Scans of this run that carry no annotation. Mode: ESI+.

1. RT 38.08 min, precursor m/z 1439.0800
large (>30%)	706.5487 707.5404 732.5757 733.5721
medium (5-30%)	720.5210 721.5724 746.5736 747.5760 915.6860 916.7124 1380.1218
small (<5%)	889.7236 890.7097

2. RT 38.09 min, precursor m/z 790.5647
large (>30%)	184.0187 605.5482
medium (5-30%)	649.5273
small (<5%)	524.3137 606.2046

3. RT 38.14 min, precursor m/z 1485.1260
large (>30%)	703.6108 782.6076 965.6526
medium (5-30%)	753.5612 796.6632
small (<5%)	717.5872

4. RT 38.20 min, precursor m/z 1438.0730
large (>30%)	706.5081 732.5623
medium (5-30%)	720.5522 746.5743 915.6272 1379.0453
small (<5%)	889.5874

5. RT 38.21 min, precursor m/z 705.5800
large (>30%)	184.0348
medium (5-30%)	185.0347 186.0367 687.5886

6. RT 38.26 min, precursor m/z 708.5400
large (>30%)	183.9946 184.9931
medium (5-30%)	186.0074

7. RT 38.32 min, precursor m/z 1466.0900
large (>30%)	732.5773 733.5707 734.5760
medium (5-30%)	746.5916 747.6151 748.6069 1407.0629
small (<5%)	916.6266 917.6470

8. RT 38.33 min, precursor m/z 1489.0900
large (>30%)	706.5678 707.5715 782.5947 783.5966
medium (5-30%)	720.5640 721.5777 732.5741 756.6233 757.5861 796.6125 797.6221 966.7476 1430.0991
small (<5%)	890.6368

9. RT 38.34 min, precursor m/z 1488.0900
large (>30%)	706.5306 782.5852
medium (5-30%)	720.5414 732.6002 756.6449 796.6052 965.7139 1429.0203
small (<5%)	783.5841

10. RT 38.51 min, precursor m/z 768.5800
large (>30%)	184.0126
medium (5-30%)	184.9948 186.0078 625.5262 627.5389
small (<5%)	751.4219

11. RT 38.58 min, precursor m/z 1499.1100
large (>30%)	732.5767 733.6080 766.6052 767.6185
medium (5-30%)	717.7119 746.5832 747.7037 780.6425 781.6438 782.5915 793.6348 916.6901 1440.1440
small (<5%)	792.7710

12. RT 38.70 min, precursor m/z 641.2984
large (>30%)	267.2317 624.2358
medium (5-30%)	339.9782 623.1031

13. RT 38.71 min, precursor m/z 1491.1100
large (>30%)	732.5420 733.5916 758.5646 759.5907
medium (5-30%)	746.6312 747.6548 772.5696 773.6971 915.6935 916.6766 942.6816 1432.1014

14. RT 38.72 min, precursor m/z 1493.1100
large (>30%)	732.5515 733.5687 734.5590 735.5803 758.5440 759.5796 760.5815 761.5944
medium (5-30%)	747.5842 748.6218 773.6873 774.6917 775.6102 1434.1273

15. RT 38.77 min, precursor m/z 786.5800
large (>30%)	184.0085
medium (5-30%)	185.0043 186.0013 645.5062 743.4835

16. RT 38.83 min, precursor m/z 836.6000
large (>30%)	183.9954
medium (5-30%)	184.9943 651.5426
small (<5%)	185.9800

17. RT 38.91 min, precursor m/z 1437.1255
large (>30%)	705.6018 732.5724 915.6306
medium (5-30%)	704.7793 719.6583 733.5168 746.5702 916.7009

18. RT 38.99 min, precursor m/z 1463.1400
large (>30%)	705.5982 758.5781 941.6702
medium (5-30%)	772.6044
small (<5%)	759.6557

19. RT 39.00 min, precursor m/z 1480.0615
large (>30%)	720.5634 721.5391 722.5472 758.5926 759.5806 760.6509
medium (5-30%)	733.5944 734.5602 735.5647 747.6194 773.6782 774.6719 904.6017 1421.1442

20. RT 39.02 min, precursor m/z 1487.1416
large (>30%)	705.6141 782.5986 965.6393
medium (5-30%)	784.6277 796.6188 967.6692
small (<5%)	703.6156

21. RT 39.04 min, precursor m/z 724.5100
large (>30%)	364.2562 365.2469 366.2532 668.3741 706.5201
medium (5-30%)	359.2390 360.2433 361.2423 583.5861 648.4406
small (<5%)	612.2924

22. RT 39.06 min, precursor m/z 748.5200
large (>30%)	390.2393
medium (5-30%)	184.0048 359.2196 361.2416 362.2267 387.2917 388.2630 390.9618 607.5336 730.5378

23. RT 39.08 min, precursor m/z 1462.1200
large (>30%)	703.5905 704.6038 758.6174 759.6006 941.6705 942.6781
medium (5-30%)	718.6577 730.5695 732.5482 760.6002 772.7278 773.7101
small (<5%)	706.6865 940.7621

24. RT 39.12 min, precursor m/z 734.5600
large (>30%)	184.0251
medium (5-30%)	185.0106 186.0142

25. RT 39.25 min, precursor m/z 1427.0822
large (>30%)	706.6628 707.7627 720.5778 721.7168 904.7222 905.6919
medium (5-30%)	722.6483 735.6788 903.6874 1284.2109
small (<5%)	723.5648

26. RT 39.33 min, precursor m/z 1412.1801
large (>30%)	705.6019 706.6074 707.5952 889.6575 890.6589
medium (5-30%)	888.6635
small (<5%)	720.6361

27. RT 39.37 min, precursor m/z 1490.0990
large (>30%)	732.5556 758.5918 784.6158 968.6855
medium (5-30%)	705.6088 706.6057 746.5715 772.6086 785.6145 915.6877 941.6613 967.6600 1431.1046

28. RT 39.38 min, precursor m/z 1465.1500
large (>30%)	705.6039 706.5984 707.6113 732.5752 758.5586 759.5785 760.6021 942.6622 943.6658
medium (5-30%)	720.7467 733.5818 773.5845 941.6598 1406.0226

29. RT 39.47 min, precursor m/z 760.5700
large (>30%)	184.0113
medium (5-30%)	185.0220 186.0164

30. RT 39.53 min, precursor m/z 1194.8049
large (>30%)	675.3592 729.2375 731.4276 785.2712 841.3077 897.3526
medium (5-30%)	563.2222 619.2908 787.5270 843.4573 899.6860 953.4616
small (<5%)	786.0324

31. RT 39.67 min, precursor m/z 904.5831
large (>30%)	603.5725 721.5605 887.7281
medium (5-30%)	502.4409 577.7390 605.7177 734.3625 759.7043 768.4974 780.5327 787.6074 845.6052 869.5554 886.6330

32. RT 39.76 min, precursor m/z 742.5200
large (>30%)	601.5339
medium (5-30%)	184.0342 599.5540 600.6076
small (<5%)	602.2369 683.4969

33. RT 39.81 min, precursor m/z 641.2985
large (>30%)	267.2042 624.2928
medium (5-30%)	339.9451 584.3877 585.4090 623.6501

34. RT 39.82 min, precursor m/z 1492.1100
large (>30%)	732.5806 733.5646 734.5676 758.5992 759.5908 760.5918
medium (5-30%)	707.6189 746.5942 747.6273 773.6709 774.6907 785.5787 786.6439 1433.1901

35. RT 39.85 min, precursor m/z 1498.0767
large (>30%)	690.5194 706.5529 707.5809 732.5202 740.6402 758.5709 766.6530 791.7109 792.6163 808.6229
medium (5-30%)	782.5660 793.6385 975.7762 1438.9773

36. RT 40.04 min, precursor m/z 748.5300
large (>30%)	390.2735
medium (5-30%)	184.0316 185.0252 359.2534 388.2700 730.5508

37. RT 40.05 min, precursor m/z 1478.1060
large (>30%)	720.5761 732.5544 746.5732 758.5757
medium (5-30%)	734.6750 760.6403 772.6001 903.7042 941.6503 1419.0640

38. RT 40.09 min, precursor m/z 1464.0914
large (>30%)	706.5757 732.5594 758.6060
medium (5-30%)	705.6447 720.5310 746.5854 759.5776 772.6893 915.6876 941.6571 942.7096 1405.1725

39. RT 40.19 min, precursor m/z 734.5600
large (>30%)	184.0044
medium (5-30%)	185.0120 186.0157

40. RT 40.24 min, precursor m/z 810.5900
large (>30%)	184.0189
medium (5-30%)	185.0081

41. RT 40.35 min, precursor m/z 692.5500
large (>30%)	184.0311
medium (5-30%)	185.0252 186.0219 636.4467
small (<5%)	233.1303 551.5242

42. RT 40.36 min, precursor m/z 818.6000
large (>30%)	184.0152
medium (5-30%)	184.9507 633.5977
small (<5%)	551.3609

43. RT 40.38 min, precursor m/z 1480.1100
large (>30%)	721.5917 732.5622 733.5983 734.5726 746.5914 747.6171 748.5883 758.5595 759.6714 760.5881 790.6539
medium (5-30%)	690.5938 720.5561 1421.1536

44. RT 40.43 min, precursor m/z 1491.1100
large (>30%)	732.5731 733.5759 758.6196 759.6132
medium (5-30%)	706.5878 707.5940 746.5951 747.5999 772.6694 773.6221 784.6497 785.6371 798.6364 1432.0825

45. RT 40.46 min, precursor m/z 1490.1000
large (>30%)	732.5641 758.5499 784.5991
medium (5-30%)	705.5974 706.5692 746.5878 772.5754 785.6300 941.6740 967.6903 968.6233 1431.1404
small (<5%)	798.7114 915.6489

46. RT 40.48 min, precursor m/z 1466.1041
large (>30%)	720.5320 746.5725
medium (5-30%)	732.5591 733.5689 734.5616 760.5865 929.5846 1407.1621
small (<5%)	706.5194 759.5942 903.5680

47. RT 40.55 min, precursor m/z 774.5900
large (>30%)	184.0397
medium (5-30%)	185.0390 186.0196 387.2900 388.2656 414.2849 416.2670 756.6006

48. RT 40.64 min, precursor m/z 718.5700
large (>30%)	184.0365
medium (5-30%)	184.9971 577.5330

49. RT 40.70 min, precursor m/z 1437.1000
large (>30%)	690.5536 691.5670 746.5887 747.5800
medium (5-30%)	704.5853 705.6415 716.6478 717.6472 720.5682 721.5656 760.6980 761.6080 915.6669 1378.0399

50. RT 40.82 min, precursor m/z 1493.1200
large (>30%)	746.6018 747.5963
medium (5-30%)	760.5729 761.6062 929.6383 930.6536 1434.1644
small (<5%)	720.7013 721.6605 772.6016 773.6262

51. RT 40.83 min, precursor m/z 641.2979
large (>30%)	267.2411 585.4454 624.1932
medium (5-30%)	339.9929 529.3856 584.4324 622.9803
small (<5%)	570.5073

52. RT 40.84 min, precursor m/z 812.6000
large (>30%)	184.0250 627.5840
medium (5-30%)	185.0094 186.0264 753.4843

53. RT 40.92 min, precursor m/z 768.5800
large (>30%)	184.0236 627.5348 709.5015
medium (5-30%)	184.9776 186.0089 527.3428 585.5142 625.5381 626.6093
small (<5%)	528.3446

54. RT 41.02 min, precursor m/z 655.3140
large (>30%)	281.2156 638.1713
medium (5-30%)	263.2226 339.9640 509.5168 599.3810

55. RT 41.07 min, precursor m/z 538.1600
large (>30%)	505.0979 521.1053
medium (5-30%)	281.0179 282.0221 283.0174 504.1427 520.1033

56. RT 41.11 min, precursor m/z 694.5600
large (>30%)	183.9936 184.9970
medium (5-30%)	186.0008 638.4105
small (<5%)	637.4103

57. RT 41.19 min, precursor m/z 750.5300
large (>30%)	364.2634 365.2766 366.2689 386.2819 387.3005 732.5707
medium (5-30%)	385.2859 609.5543

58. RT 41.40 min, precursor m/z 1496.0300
large (>30%)	703.6860 704.6068 716.5955 730.6534 766.6570 780.6779 792.6779 806.7034 976.8104
medium (5-30%)	778.6052 794.9351 804.6896 975.7034 1437.1904

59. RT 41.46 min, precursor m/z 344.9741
large (>30%)	233.0394 288.3372 289.2343 313.2275 327.0227
medium (5-30%)	121.0458 270.3284 275.2929 298.3553 299.2588 328.1486 329.0313
small (<5%)	293.2088 317.1886

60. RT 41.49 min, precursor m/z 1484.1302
large (>30%)	692.5927 718.6095 766.5963 792.5912
medium (5-30%)	706.6160 716.6856 717.6895 732.6820 767.6107 768.6447 780.6584 806.7192 949.7196 1425.1278

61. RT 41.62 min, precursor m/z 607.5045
large (>30%)	279.2342 551.3195
medium (5-30%)	495.2893 589.5097
small (<5%)	552.3702

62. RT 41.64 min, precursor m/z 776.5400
large (>30%)	386.2603 390.2585 391.2521 392.2527
medium (5-30%)	385.2682 387.2532 591.5381 635.5350 758.5482

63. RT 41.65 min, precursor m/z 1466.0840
large (>30%)	718.5673 719.6096 720.5556 732.5762 733.5903 734.6101 746.5982 747.6539 748.6409
medium (5-30%)	692.6309 693.6113 694.6392 773.6754 1407.0574

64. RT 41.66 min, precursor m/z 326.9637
large (>30%)	251.0675 309.2723
medium (5-30%)	133.1449 175.0048 239.1923 253.1885 271.1379 281.2443 282.9307 285.3438 291.3206 299.2679 308.3284
small (<5%)	265.3167

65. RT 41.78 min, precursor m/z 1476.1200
large (>30%)	718.5758 758.5789
medium (5-30%)	692.4972 716.5245 717.5912 732.5627 744.6923 759.5711 760.5889 772.6782 784.5867 798.6219 941.6803 1417.1158

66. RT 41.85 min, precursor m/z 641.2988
large (>30%)	585.4196 624.1474
medium (5-30%)	267.2095 303.1878 339.9873 529.3507 570.5198
small (<5%)	584.3877

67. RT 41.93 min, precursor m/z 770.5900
large (>30%)	184.0214 727.4858
medium (5-30%)	184.9981 186.0117 629.5339 647.5504
small (<5%)	386.2196

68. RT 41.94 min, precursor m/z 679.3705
large (>30%)	322.0031 323.3085 623.4233 662.2455
medium (5-30%)	184.0141 305.2753 567.3275
small (<5%)	622.4704

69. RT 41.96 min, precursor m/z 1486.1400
large (>30%)	718.5859 768.5958
medium (5-30%)	692.5688 719.5853 720.5235 732.5834 742.5438 744.6855 766.6759 767.6096 769.5530 782.7104 794.6277 1427.1528

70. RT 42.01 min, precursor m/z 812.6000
large (>30%)	183.9889 627.5436
medium (5-30%)	184.9890 185.9849 753.4848

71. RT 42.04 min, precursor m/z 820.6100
large (>30%)	184.0115
medium (5-30%)	184.9971 761.5297

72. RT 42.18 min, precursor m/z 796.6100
large (>30%)	184.0056
medium (5-30%)	184.9705 185.9928 655.5417 753.4672

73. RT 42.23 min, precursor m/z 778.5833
large (>30%)	637.5674
medium (5-30%)	184.0367 392.2969 609.5435
small (<5%)	760.7063

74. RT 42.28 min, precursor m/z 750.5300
large (>30%)	609.5142
medium (5-30%)	364.2310 365.2242 366.2266 386.2423 387.2515 390.2452 732.5104
small (<5%)	385.2495

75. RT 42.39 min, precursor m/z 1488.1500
large (>30%)	718.6119 719.6022 720.6169 768.6206 769.6025 770.6955
medium (5-30%)	733.6462 734.5676 742.5829 746.6356 783.6866 784.6595 952.7100 1429.1360

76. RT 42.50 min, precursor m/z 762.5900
large (>30%)	184.0042
medium (5-30%)	184.9941 186.0073 577.5397
small (<5%)	378.2755

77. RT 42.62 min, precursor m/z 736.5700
large (>30%)	184.0051
medium (5-30%)	184.9972 186.0086 359.2094 378.2552
small (<5%)	718.5135

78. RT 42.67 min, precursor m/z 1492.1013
large (>30%)	732.5903 734.5916 758.5999 760.6077
medium (5-30%)	731.6127 746.6000 761.6655 772.6410 774.6072 915.6516 943.7487 1433.1816
small (<5%)	733.7384 944.7148

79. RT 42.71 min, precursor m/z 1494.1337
large (>30%)	734.5973 760.5886
medium (5-30%)	748.5773 774.6135 917.6260 943.6168 1435.1796
small (<5%)	761.6074

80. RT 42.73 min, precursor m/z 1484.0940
large (>30%)	716.6221 718.5925 766.6099 768.6285
medium (5-30%)	690.7277 730.7955 732.6666 734.5148 742.6331 792.6576 794.7065 949.6882 951.8655 1425.2410

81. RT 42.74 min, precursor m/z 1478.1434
large (>30%)	718.6067 760.6078
medium (5-30%)	732.5849 734.6068 744.6124 774.6333 943.6749 1419.1416
small (<5%)	758.6754 761.5664

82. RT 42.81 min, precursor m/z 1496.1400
large (>30%)	734.6111 735.6166 736.5957 760.6296 761.6198 762.6210
medium (5-30%)	748.6099 749.6539 750.6264 774.6329 775.6272 776.6368 944.7156 1437.1245

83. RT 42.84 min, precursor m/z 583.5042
large (>30%)	279.2284
medium (5-30%)	201.1037 203.1209 261.2016 267.1586 269.1724 277.2198 285.1809 287.2147 491.4550 509.4973 527.3768 547.5041 565.4953

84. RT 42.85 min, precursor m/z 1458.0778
large (>30%)	768.7582
medium (5-30%)	690.6586 692.7192 716.4560 722.6515 726.9633 730.6771 738.8732 742.6757 743.3527 766.7006 771.5177 783.2596 784.5476

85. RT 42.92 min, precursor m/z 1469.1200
large (>30%)	734.5981 735.5949
medium (5-30%)	748.6121 749.5992 917.6832 918.6442 1410.1060

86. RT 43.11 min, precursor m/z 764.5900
large (>30%)	184.0249 185.0050 186.0076
medium (5-30%)	187.0005 623.5935 705.5703

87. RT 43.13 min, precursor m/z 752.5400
large (>30%)	364.2686 365.2576 366.2603 388.2973 389.3018 390.2808 391.2892 392.2865 734.5651
medium (5-30%)	361.2782 362.2800 363.2914 387.3023 611.5699

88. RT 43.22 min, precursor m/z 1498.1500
large (>30%)	735.6226 736.6119 737.6320 761.6173 762.6403 763.6235
medium (5-30%)	734.6095 738.6244 750.6113 760.6111 764.6268 775.6146 776.6409 1439.1443

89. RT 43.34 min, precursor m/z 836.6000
large (>30%)	184.0097
medium (5-30%)	184.9975 651.5639

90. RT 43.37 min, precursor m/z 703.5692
large (>30%)	184.0082
medium (5-30%)	605.5009 685.5840

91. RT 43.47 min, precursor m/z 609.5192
large (>30%)	279.2337 355.0576 591.5355
medium (5-30%)	269.1622 277.2086 285.1583 287.2368 305.2596 311.1888 517.5575 535.4590 553.4363
small (<5%)	281.1150 592.5181

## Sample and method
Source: Homo sapiens
Mass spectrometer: LTQ Orbitrap Velos
Preparation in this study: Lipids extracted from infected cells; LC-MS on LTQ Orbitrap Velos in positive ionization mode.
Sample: time: 0 h post-infection; dose: MOI 5; material: cells; method: lipidomics, positive ionization, LTQ Orbitrap Velos; strain: 2B4; treatment: icSARS-CoV infection
Dataset: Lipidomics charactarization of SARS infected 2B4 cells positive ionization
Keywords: proteomics
Repository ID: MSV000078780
